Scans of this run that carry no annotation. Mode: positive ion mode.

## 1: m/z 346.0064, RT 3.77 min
m/z (Th)	RA
97.070	15
99.089	10
111.088	37
112.100	44
133.083	10
258.037	14
259.034	8
302.017	100
303.022	17
327.210	18

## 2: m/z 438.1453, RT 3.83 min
m/z (Th)	RA
86.080	2
93.036	3
97.071	10
113.017	2
262.115	100
263.116	12
264.176	3

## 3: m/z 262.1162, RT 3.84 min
m/z (Th)	RA
130.055	100
144.891	19
243.422	38

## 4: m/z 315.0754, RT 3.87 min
m/z (Th)	RA
94.042	6
121.022	9
154.020	6
241.184	12
257.065	8
275.009	3
289.081	5
296.924	4
315.072	100

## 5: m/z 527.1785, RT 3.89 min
m/z (Th)	RA
102.052	17
114.054	35
285.171	17
293.093	100
302.028	15
342.019	16
349.014	42
419.954	21
437.890	16
462.978	17

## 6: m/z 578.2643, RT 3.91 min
m/z (Th)	RA
103.042	11
285.181	9
293.096	14
294.099	7
339.192	4
340.202	6
367.189	4
385.204	100
386.204	9
578.261	16

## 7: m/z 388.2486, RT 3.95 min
m/z (Th)	RA
133.083	9
177.116	8
273.031	3
283.167	15
327.196	13
328.210	4
371.225	100
372.011	3
372.226	18
372.352	4

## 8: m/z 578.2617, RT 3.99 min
m/z (Th)	RA
102.053	75
104.048	21
147.060	26
293.096	24
320.933	23
328.120	22
385.218	100
386.220	23
472.916	23
551.995	24

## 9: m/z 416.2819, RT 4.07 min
m/z (Th)	RA
95.056	16
106.024	12
112.029	12
126.010	16
283.032	16
285.001	11
333.184	10
371.224	100
371.854	15
372.247	18

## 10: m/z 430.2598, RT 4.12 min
m/z (Th)	RA
103.043	18
263.188	26
302.012	40
317.068	29
331.024	23
347.174	22
354.063	28
357.222	32
385.208	100
418.452	19

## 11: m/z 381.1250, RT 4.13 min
m/z (Th)	RA
123.070	15
131.971	10
146.043	11
258.027	10
295.212	9
302.021	10
336.839	7
347.019	10
359.195	8
381.129	100

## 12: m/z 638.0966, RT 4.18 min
m/z (Th)	RA
114.052	5
132.064	13
160.054	6
293.095	100
294.103	16
295.111	4
347.015	7
349.013	7
415.279	7
636.339	13

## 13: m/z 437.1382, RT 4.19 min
m/z (Th)	RA
126.957	1
279.814	2
315.077	2
346.017	5
348.834	1
359.191	2
379.106	1
381.108	1
435.426	3
437.137	100

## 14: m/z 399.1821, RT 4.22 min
m/z (Th)	RA
103.036	100
121.077	14
131.068	14
163.146	12
173.114	13
323.169	22
339.955	12
341.210	11
353.273	12
385.210	21

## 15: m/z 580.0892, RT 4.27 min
m/z (Th)	RA
102.051	100
129.102	22
293.090	51
300.048	18
321.144	20
346.054	19
349.027	25
375.930	19
384.225	20
385.197	18

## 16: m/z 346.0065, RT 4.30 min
m/z (Th)	RA
97.071	21
99.089	19
111.088	36
112.097	100
113.101	11
117.955	17
258.046	24
302.012	79
303.018	44
346.004	24

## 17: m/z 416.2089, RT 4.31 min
m/z (Th)	RA
103.038	100
104.074	10
125.003	25
130.071	10
290.182	9
295.175	23
315.111	10
323.175	47
353.178	17
399.189	22

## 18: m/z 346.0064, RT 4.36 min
m/z (Th)	RA
97.069	8
111.088	29
112.100	63
113.097	13
133.984	7
228.013	7
258.034	17
302.018	100
303.026	31
346.009	15

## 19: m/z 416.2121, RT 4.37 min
m/z (Th)	RA
103.035	100
115.038	30
121.082	38
221.142	33
267.139	33
295.172	60
323.171	65
329.245	38
353.179	85
399.228	42

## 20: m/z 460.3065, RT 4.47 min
m/z (Th)	RA
97.070	9
274.001	11
302.014	28
320.118	10
331.186	10
345.997	20
353.048	11
371.222	14
415.247	100
416.247	29

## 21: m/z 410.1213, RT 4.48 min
m/z (Th)	RA
91.057	13
108.062	14
115.046	17
258.045	100
259.041	19
281.142	13
313.135	33
330.167	51
331.160	21
410.117	57

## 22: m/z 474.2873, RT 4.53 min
m/z (Th)	RA
103.035	18
293.928	14
307.169	19
312.226	16
385.209	22
411.237	29
420.054	13
429.225	100
430.236	54
474.282	89

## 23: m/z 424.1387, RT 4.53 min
m/z (Th)	RA
119.047	5
137.056	9
151.069	8
272.064	16
273.061	8
282.114	7
301.140	8
313.142	31
344.179	100
345.185	18

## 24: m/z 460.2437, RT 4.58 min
m/z (Th)	RA
103.036	100
323.168	10
339.199	9
341.171	5
367.189	5
385.203	6
397.212	15
398.214	6
443.205	27
444.201	5

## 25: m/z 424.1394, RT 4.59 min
m/z (Th)	RA
108.047	10
122.056	9
137.052	13
151.062	10
272.061	31
310.992	10
313.137	18
344.180	100
345.184	33
382.093	10

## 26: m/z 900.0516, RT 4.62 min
m/z (Th)	RA
294.092	36
389.055	35
397.035	35
398.040	100
555.052	50
557.046	56
610.961	36
677.108	37
742.051	47
743.042	71

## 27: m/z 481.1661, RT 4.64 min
m/z (Th)	RA
292.940	5
302.007	15
324.119	5
346.010	5
346.997	5
352.208	6
392.984	5
423.962	6
425.141	4
481.163	100

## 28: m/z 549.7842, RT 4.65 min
m/z (Th)	RA
93.038	7
110.069	84
111.071	7
296.155	33
297.162	11
324.137	30
325.141	8
328.146	6
540.790	6
549.789	100

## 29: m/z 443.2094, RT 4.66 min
m/z (Th)	RA
103.037	100
133.082	21
279.150	10
302.019	17
307.152	6
323.985	6
327.206	5
346.000	6
371.218	6
429.234	8

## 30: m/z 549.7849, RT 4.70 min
m/z (Th)	RA
110.070	100
111.070	11
130.056	5
132.069	6
296.148	24
297.143	10
324.143	40
325.145	10
453.179	6
549.786	69

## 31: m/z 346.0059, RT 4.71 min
m/z (Th)	RA
97.076	49
98.078	22
111.094	46
112.099	79
127.976	21
130.960	27
258.026	59
260.021	19
302.009	100
303.033	21

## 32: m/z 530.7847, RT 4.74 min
m/z (Th)	RA
126.048	55
137.012	37
264.107	29
299.033	29
314.035	32
354.032	46
366.024	32
372.290	30
509.250	29
530.779	100

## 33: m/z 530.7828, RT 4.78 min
m/z (Th)	RA
129.071	51
130.069	64
144.054	54
254.104	52
285.074	51
294.139	74
401.192	100
422.674	61
481.713	64
487.241	61

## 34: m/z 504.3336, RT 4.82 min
m/z (Th)	RA
302.017	25
321.754	11
327.204	20
346.013	38
347.016	8
371.232	16
459.283	100
460.281	12
496.224	9
504.326	84

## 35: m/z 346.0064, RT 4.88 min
m/z (Th)	RA
99.085	14
99.941	8
111.096	9
112.095	49
116.981	9
258.025	30
259.013	6
284.031	8
302.018	100
303.028	12

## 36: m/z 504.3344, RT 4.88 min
m/z (Th)	RA
89.055	24
302.021	70
307.124	24
339.196	27
346.008	70
360.168	25
392.929	25
459.271	100
460.276	64
504.332	46

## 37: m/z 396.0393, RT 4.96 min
m/z (Th)	RA
97.008	53
104.064	64
141.057	38
143.026	53
317.133	100
330.180	50
335.134	42
347.029	58
366.027	57
379.126	67

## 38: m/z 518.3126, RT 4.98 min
m/z (Th)	RA
115.041	22
136.066	26
302.004	22
344.008	22
371.223	30
406.785	23
427.937	23
445.248	26
503.056	21
518.318	100

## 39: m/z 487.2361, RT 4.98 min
m/z (Th)	RA
103.035	100
133.079	7
147.067	12
277.131	6
279.139	7
341.184	5
367.199	8
383.229	7
429.235	10
473.252	43

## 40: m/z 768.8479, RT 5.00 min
m/z (Th)	RA
120.078	15
445.247	16
446.243	8
460.167	16
461.160	9
574.294	15
645.327	22
646.327	11
758.405	10
768.847	100

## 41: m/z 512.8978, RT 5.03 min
m/z (Th)	RA
102.049	29
120.082	14
274.096	12
314.047	12
331.210	16
399.156	12
445.250	100
446.240	18
510.228	26
511.217	46

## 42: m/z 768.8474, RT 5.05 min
m/z (Th)	RA
120.076	31
274.096	15
313.109	12
445.248	34
460.172	20
574.292	19
645.325	61
646.332	14
758.417	20
768.844	100

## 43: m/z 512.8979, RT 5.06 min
m/z (Th)	RA
115.084	36
284.115	38
328.160	24
368.146	24
388.232	31
445.238	100
446.152	43
446.245	91
461.174	26
499.160	25

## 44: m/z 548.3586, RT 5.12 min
m/z (Th)	RA
105.036	11
109.063	9
113.063	8
130.058	9
309.171	19
322.156	9
503.307	93
504.286	8
505.309	12
548.357	100

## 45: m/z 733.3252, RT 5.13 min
m/z (Th)	RA
120.077	29
285.096	24
389.130	43
445.245	39
561.175	51
574.287	29
589.217	24
645.321	66
680.274	22
733.327	100

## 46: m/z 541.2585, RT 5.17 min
m/z (Th)	RA
112.099	3
246.975	3
354.973	4
381.965	3
423.955	3
481.241	4
481.391	3
539.114	5
539.268	48
541.258	100

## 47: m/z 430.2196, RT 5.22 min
m/z (Th)	RA
116.067	21
264.131	4
266.104	2
327.154	29
328.157	4
329.176	8
330.163	3
370.197	8
371.193	2
430.219	100

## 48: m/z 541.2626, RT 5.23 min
m/z (Th)	RA
129.079	2
274.130	3
343.012	3
346.008	14
404.858	3
481.278	4
539.100	3
539.265	100
539.424	5
541.266	28

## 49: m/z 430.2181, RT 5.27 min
m/z (Th)	RA
116.067	22
297.165	2
312.126	3
327.155	18
328.149	4
329.166	10
330.176	3
370.203	5
412.207	3
430.219	100

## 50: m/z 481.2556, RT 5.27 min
m/z (Th)	RA
115.045	78
116.058	64
130.063	95
132.086	52
271.166	100
299.101	60
307.110	50
316.119	82
340.122	67
403.151	67

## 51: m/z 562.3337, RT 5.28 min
m/z (Th)	RA
112.099	13
279.138	12
299.153	12
324.166	12
364.963	15
423.877	13
467.913	12
472.966	17
517.275	60
562.342	100

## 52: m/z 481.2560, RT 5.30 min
m/z (Th)	RA
115.050	100
117.056	78
130.059	76
131.072	54
132.072	52
271.099	86
288.144	65
299.116	51
316.128	44
337.968	43

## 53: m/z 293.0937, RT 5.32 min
m/z (Th)	RA
114.057	24
115.981	19
132.067	100
134.020	21
160.065	21
291.040	13

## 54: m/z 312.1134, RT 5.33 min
m/z (Th)	RA
121.026	3
154.056	3
195.092	3
251.059	3
253.058	3
262.852	2
264.144	51
265.158	21
269.132	3
312.114	100

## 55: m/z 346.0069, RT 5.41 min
m/z (Th)	RA
112.095	48
114.043	13
114.970	18
115.966	17
125.003	13
133.985	15
136.019	13
285.045	14
302.018	100
303.057	14

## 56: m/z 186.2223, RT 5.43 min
m/z (Th)	RA
130.154	100
135.979	30

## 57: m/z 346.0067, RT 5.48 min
m/z (Th)	RA
99.080	32
112.096	100
131.976	28
252.791	30
258.019	57
302.019	96
303.020	30
310.954	31
337.951	30
346.003	52

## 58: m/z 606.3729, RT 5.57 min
m/z (Th)	RA
98.090	52
110.071	100
116.068	32
307.111	18
347.004	17
369.386	19
401.270	26
491.115	19
561.306	24
574.356	52

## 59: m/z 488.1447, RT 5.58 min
m/z (Th)	RA
93.052	7
167.119	3
294.104	6
296.117	14
309.018	3
312.122	4
419.214	5
420.246	3
465.865	3
488.142	100

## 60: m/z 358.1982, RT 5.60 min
m/z (Th)	RA
107.047	9
108.056	3
121.059	4
151.072	12
206.113	3
296.135	3
315.154	5
327.153	30
328.158	7
358.198	100

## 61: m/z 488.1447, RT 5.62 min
m/z (Th)	RA
93.058	5
110.065	4
276.957	4
296.126	10
312.115	4
338.858	4
373.947	4
390.989	4
478.225	5
488.146	100

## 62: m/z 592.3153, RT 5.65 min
m/z (Th)	RA
103.037	76
279.146	20
323.169	24
324.161	14
411.214	15
529.276	49
530.282	15
575.282	87
576.291	20
592.322	100

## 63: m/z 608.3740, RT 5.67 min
m/z (Th)	RA
110.067	6
133.082	6
309.183	9
371.228	8
441.260	5
503.302	5
547.341	8
591.358	100
592.357	31
593.352	10

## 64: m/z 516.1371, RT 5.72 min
m/z (Th)	RA
279.092	6
296.111	8
298.069	9
325.057	5
340.108	100
341.108	20
342.089	12
343.084	5
407.702	4
516.138	23

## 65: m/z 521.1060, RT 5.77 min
m/z (Th)	RA
102.052	3
109.042	41
297.056	6
315.064	3
327.052	6
343.098	4
345.078	47
346.072	13
347.074	18
521.107	100

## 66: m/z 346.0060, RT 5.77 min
m/z (Th)	RA
99.087	37
107.041	29
111.095	24
112.100	100
113.097	32
261.031	22
302.014	64
327.160	85
328.141	67
344.188	27

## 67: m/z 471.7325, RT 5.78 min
m/z (Th)	RA
110.069	100
117.040	18
132.097	37
169.082	19
264.971	18
296.153	41
306.121	17
324.129	64
453.191	21
454.159	17

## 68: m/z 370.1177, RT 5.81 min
m/z (Th)	RA
103.040	3
136.015	3
212.011	3
269.099	4
295.168	3
322.151	35
323.161	9
324.120	12
325.114	3
370.117	100

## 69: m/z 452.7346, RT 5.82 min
m/z (Th)	RA
98.059	29
101.070	15
112.076	13
140.081	13
263.135	100
264.125	18
312.735	15
332.160	13
341.006	15
408.240	14

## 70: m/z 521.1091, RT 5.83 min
m/z (Th)	RA
109.047	19
110.046	6
297.053	4
315.080	4
345.071	36
346.072	8
347.065	9
411.873	3
442.169	5
521.107	100

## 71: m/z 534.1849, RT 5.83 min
m/z (Th)	RA
268.110	12
289.037	6
312.110	23
313.045	7
340.065	9
342.050	7
346.008	10
356.106	14
358.164	100
360.069	10

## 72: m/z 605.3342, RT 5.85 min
m/z (Th)	RA
103.039	31
109.066	6
115.074	6
279.139	9
309.186	14
324.197	8
327.189	8
441.267	9
591.353	100
592.349	9

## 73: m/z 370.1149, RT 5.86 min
m/z (Th)	RA
101.052	7
129.041	6
264.161	6
269.071	17
293.026	6
322.148	76
323.151	6
324.025	6
324.116	8
370.116	100

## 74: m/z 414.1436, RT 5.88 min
m/z (Th)	RA
98.981	10
126.013	9
247.121	9
269.063	7
366.184	79
367.181	30
381.935	10
396.018	8
411.837	7
414.148	100

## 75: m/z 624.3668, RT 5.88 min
m/z (Th)	RA
103.036	33
283.181	8
309.201	9
353.212	10
518.275	9
587.327	10
605.330	100
606.341	19
607.343	10
622.366	85

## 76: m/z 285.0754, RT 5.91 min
m/z (Th)	RA
90.038	5
100.981	2
103.039	3
105.028	3
116.048	4
118.060	9
119.065	5
152.011	4
259.080	5
285.077	100

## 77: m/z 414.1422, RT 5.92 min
m/z (Th)	RA
102.006	21
110.081	18
221.099	22
247.125	17
295.080	37
298.097	17
342.013	16
366.173	70
367.183	48
414.140	100

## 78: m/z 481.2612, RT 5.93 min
m/z (Th)	RA
120.076	43
282.203	30
294.168	73
326.175	55
388.190	78
408.218	28
409.222	47
416.195	26
425.241	38
465.247	100

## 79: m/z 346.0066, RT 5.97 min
m/z (Th)	RA
97.071	73
111.090	69
112.109	56
115.051	34
258.027	75
300.929	32
302.017	100
327.174	29
328.152	33
344.182	36

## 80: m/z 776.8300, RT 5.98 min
m/z (Th)	RA
120.072	42
333.185	100
334.194	40
382.178	51
480.257	66
497.197	55
627.322	36
684.346	90
740.274	75
741.262	40

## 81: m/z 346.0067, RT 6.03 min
m/z (Th)	RA
48.980	24
97.082	35
97.960	25
99.947	21
111.096	26
112.096	100
289.018	21
302.010	90
303.022	54
346.002	24

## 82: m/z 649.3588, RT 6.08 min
m/z (Th)	RA
103.036	28
278.950	6
309.187	17
397.230	10
503.306	9
591.367	13
635.381	100
635.621	6
636.404	11
649.357	19

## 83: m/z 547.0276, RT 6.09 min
m/z (Th)	RA
95.053	31
107.081	24
110.073	100
127.080	31
299.181	20
368.230	23
384.251	23
394.230	31
412.248	38
420.233	21

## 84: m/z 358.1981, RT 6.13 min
m/z (Th)	RA
107.041	18
128.051	7
146.087	10
189.094	9
281.194	10
325.216	10
327.159	42
342.011	17
345.259	9
358.201	100

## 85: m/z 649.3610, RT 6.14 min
m/z (Th)	RA
103.036	30
283.166	23
325.015	12
353.224	13
400.278	13
499.276	13
531.129	14
631.316	15
635.377	100
636.382	25

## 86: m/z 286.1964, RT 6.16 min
m/z (Th)	RA
104.048	11
116.044	10
117.054	9
118.054	12
148.884	8
167.053	17
221.076	12
240.174	8
257.071	9
286.193	100

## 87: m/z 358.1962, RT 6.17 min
m/z (Th)	RA
99.087	15
131.048	14
133.077	14
151.073	16
158.072	13
307.089	15
308.175	13
327.158	40
342.007	18
358.200	100

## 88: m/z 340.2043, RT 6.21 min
m/z (Th)	RA
130.993	100
133.964	78
135.090	86
278.915	24
288.018	67
315.106	49

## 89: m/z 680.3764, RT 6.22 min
m/z (Th)	RA
103.034	79
132.070	38
309.189	50
362.907	39
411.201	42
454.182	40
466.157	40
517.227	47
663.328	100
664.345	57

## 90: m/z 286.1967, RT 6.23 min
m/z (Th)	RA
85.022	50
91.051	58
105.028	100
117.056	66
119.100	43
125.006	93
154.031	53
162.981	43
258.074	40
259.074	41

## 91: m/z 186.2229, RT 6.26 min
m/z (Th)	RA
60.083	61
91.049	29
100.070	42
118.958	38
126.973	24
130.157	100
143.980	18

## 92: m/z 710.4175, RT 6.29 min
m/z (Th)	RA
103.033	27
133.079	6
371.226	6
429.216	5
497.952	4
606.341	4
691.006	4
693.391	44
694.383	12
710.411	100

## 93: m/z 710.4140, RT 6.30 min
m/z (Th)	RA
103.035	14
307.126	5
347.002	5
480.019	3
603.729	4
675.377	5
693.395	43
694.372	14
695.394	6
710.419	100

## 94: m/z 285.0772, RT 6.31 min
m/z (Th)	RA
100.007	3
116.046	4
117.047	3
118.062	3
119.062	4
132.971	3
255.048	3
257.086	6
259.069	6
285.074	100

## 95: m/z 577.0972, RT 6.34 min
m/z (Th)	RA
110.070	100
127.083	59
263.134	33
350.124	37
352.122	40
419.235	52
421.231	36
464.197	40
499.266	36
572.329	38

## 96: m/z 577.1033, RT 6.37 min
m/z (Th)	RA
116.074	56
262.120	34
322.166	45
326.195	61
367.237	37
419.244	100
464.212	48
541.318	43
555.313	47
557.750	37

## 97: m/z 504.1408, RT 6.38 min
m/z (Th)	RA
93.031	25
263.130	27
264.145	47
272.054	27
293.143	62
310.102	100
312.122	62
326.083	26
328.100	90
504.141	54

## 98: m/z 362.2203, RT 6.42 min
m/z (Th)	RA
97.062	36
302.013	73
302.107	40
315.054	23
317.065	25
326.116	28
344.059	33
346.003	100
347.008	25
360.084	59

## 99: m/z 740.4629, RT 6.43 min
m/z (Th)	RA
115.084	4
120.110	4
309.187	10
349.168	4
464.211	4
723.436	66
723.661	6
724.443	22
725.451	6
740.462	100

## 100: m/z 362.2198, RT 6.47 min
m/z (Th)	RA
99.081	24
111.091	31
258.041	35
273.113	32
301.109	34
302.022	100
324.093	25
345.994	51
347.004	23
360.098	83

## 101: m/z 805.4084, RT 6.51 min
m/z (Th)	RA
132.081	24
283.112	28
288.153	31
326.057	26
345.122	32
502.115	27
520.104	36
692.022	23
794.756	32
805.401	100

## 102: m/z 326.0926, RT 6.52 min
m/z (Th)	RA
100.932	9
102.040	9
125.156	10
146.098	10
282.006	8
283.047	37
285.076	10
285.280	8
311.105	10
326.090	100

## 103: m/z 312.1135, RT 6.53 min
m/z (Th)	RA
125.119	16
221.113	6
263.871	8
264.139	59
312.110	100

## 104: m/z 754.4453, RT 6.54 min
m/z (Th)	RA
307.165	32
312.109	97
340.154	29
377.974	30
405.301	39
462.371	33
519.104	86
521.104	37
675.295	32
737.412	100

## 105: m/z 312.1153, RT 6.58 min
m/z (Th)	RA
95.081	11
107.995	8
121.061	12
146.099	14
166.069	10
169.050	14
264.149	57
267.051	7
269.072	9
312.116	100

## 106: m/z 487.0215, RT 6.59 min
m/z (Th)	RA
110.067	100
113.064	22
159.078	25
279.097	24
290.160	19
338.177	17
359.677	19
437.166	21
451.226	19
468.263	21

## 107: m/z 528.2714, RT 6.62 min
m/z (Th)	RA
110.077	100
132.094	24
136.084	35
295.174	23
299.128	23
324.155	35
346.196	24
359.189	22
437.222	33
453.731	21

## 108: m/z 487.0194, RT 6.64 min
m/z (Th)	RA
110.066	100
136.090	15
320.173	18
321.231	17
338.191	28
357.192	17
364.226	13
369.180	15
415.257	13
423.183	17

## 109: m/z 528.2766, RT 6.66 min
m/z (Th)	RA
110.068	100
114.932	16
120.070	16
131.081	19
276.106	16
309.035	15
345.074	14
348.664	20
401.693	16
466.031	15

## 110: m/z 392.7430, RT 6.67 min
m/z (Th)	RA
99.104	4
149.033	5
251.049	6
264.146	12
266.147	6
274.049	6
312.114	100
313.116	12
323.959	5
327.169	5

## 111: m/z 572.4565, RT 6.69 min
m/z (Th)	RA
104.046	43
110.076	100
419.233	81
428.967	28
431.967	27
464.231	34
487.932	32
488.935	41
499.757	54
556.279	34

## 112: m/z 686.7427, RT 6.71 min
m/z (Th)	RA
110.075	100
120.073	33
299.140	17
402.209	20
420.231	20
499.735	25
505.466	18
556.299	17
605.775	26
606.323	24

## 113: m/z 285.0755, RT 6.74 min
m/z (Th)	RA
91.042	3
117.052	3
118.050	4
130.081	3
138.006	4
151.010	3
154.056	2
155.042	3
156.057	2
285.078	100

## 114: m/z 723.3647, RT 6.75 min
m/z (Th)	RA
110.068	45
127.081	28
155.072	24
322.147	23
367.227	86
395.218	100
415.195	22
492.241	23
591.952	45
592.289	25

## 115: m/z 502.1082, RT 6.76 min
m/z (Th)	RA
285.064	13
291.109	40
292.108	13
326.085	100
328.078	25
329.122	11
346.993	17
359.920	13
444.915	13
502.110	52

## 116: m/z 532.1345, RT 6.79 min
m/z (Th)	RA
137.056	4
264.151	13
265.146	5
294.099	4
312.115	100
313.116	24
356.101	80
357.105	20
358.107	12
412.921	7

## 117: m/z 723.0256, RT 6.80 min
m/z (Th)	RA
110.070	67
127.081	27
310.133	31
352.131	36
367.232	100
395.225	72
421.175	28
591.602	33
592.289	26
625.967	25

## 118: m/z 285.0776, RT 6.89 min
m/z (Th)	RA
91.048	100
92.050	43
117.046	49
118.055	50
119.074	54
125.018	100
129.053	61
154.049	42
256.036	58
257.083	51

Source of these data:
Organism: Homo sapiens
Acquired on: micrOTOF-Q II
Study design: Hospitalized patients with moderate or severe COVID-19 were enrolled in a randomized trial of chloroquine plus placebo versus chloroquine plus colchicine. Blood samples were profiled by LC-MS metabolomics to describe the clinical profile and systemic inflammation.
Method: reverse phase C18, ESI positive, micrOTOF-Q II
Clinical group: COVID-19 (SARS-CoV-2), hospitalized
Material: blood
Extract: acetonitrile-methanol (1:1)
Dataset: Randomized clinical trial for the treatment of moderate to severe cases of the disease caused by the new coronavirus-2019 with chloroquine and placebo versus chloroquine and colchicine
